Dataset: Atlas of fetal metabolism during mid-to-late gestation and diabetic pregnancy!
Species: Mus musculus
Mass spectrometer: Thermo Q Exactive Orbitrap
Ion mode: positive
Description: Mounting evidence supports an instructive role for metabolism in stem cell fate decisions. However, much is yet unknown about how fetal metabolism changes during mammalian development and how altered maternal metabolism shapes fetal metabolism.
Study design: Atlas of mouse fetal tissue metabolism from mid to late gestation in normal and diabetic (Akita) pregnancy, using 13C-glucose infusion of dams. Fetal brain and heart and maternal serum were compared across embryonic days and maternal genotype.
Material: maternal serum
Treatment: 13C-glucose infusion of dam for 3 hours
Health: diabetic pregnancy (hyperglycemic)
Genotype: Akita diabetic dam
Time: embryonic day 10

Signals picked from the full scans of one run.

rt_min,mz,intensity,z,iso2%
17.77,500.868,5.2e3,-,-
17.77,372.829,5.0e3,-,-
17.83,184.920,1.0e5,-,-
17.83,218.042,2.6e4,-,-
17.83,272.032,1.5e4,-,-
17.83,178.903,1.4e4,-,-
17.83,158.922,1.2e4,-,-
17.83,390.826,8.1e3,-,-
17.83,244.924,6.7e3,-,-
17.83,278.911,6.1e3,-,-
17.83,228.006,6.0e3,-,-
17.83,290.909,6.0e3,-,-
17.83,196.937,5.2e3,-,-
17.83,219.929,5.2e3,-,-
17.83,215.969,4.6e3,-,-
17.83,188.091,3.8e3,-,-
17.90,202.917,6.8e4,1,20
17.90,209.068,5.9e4,-,-
17.90,136.946,4.0e4,1,20
17.90,242.910,3.3e4,1,20
17.90,250.891,2.6e4,-,-
17.90,142.026,2.4e4,-,-
17.90,308.881,1.8e4,-,-
17.90,312.891,1.4e4,-,-
17.90,175.119,1.2e4,-,-
17.90,219.026,1.1e4,-,-
17.90,289.933,1.1e4,-,-
17.90,378.872,1.0e4,-,-
17.90,284.866,7.8e3,-,-
17.90,334.873,7.3e3,-,-
17.90,228.909,7.1e3,-,-
17.90,235.956,6.7e3,-,-
17.90,374.851,6.1e3,-,-
17.90,212.940,6.1e3,-,-
17.90,280.906,5.2e3,-,-
17.90,454.812,5.1e3,-,-
17.90,139.075,4.0e3,-,-
17.95,140.971,2.7e4,-,-
17.95,180.904,1.3e4,-,-
17.95,356.888,9.9e3,-,-
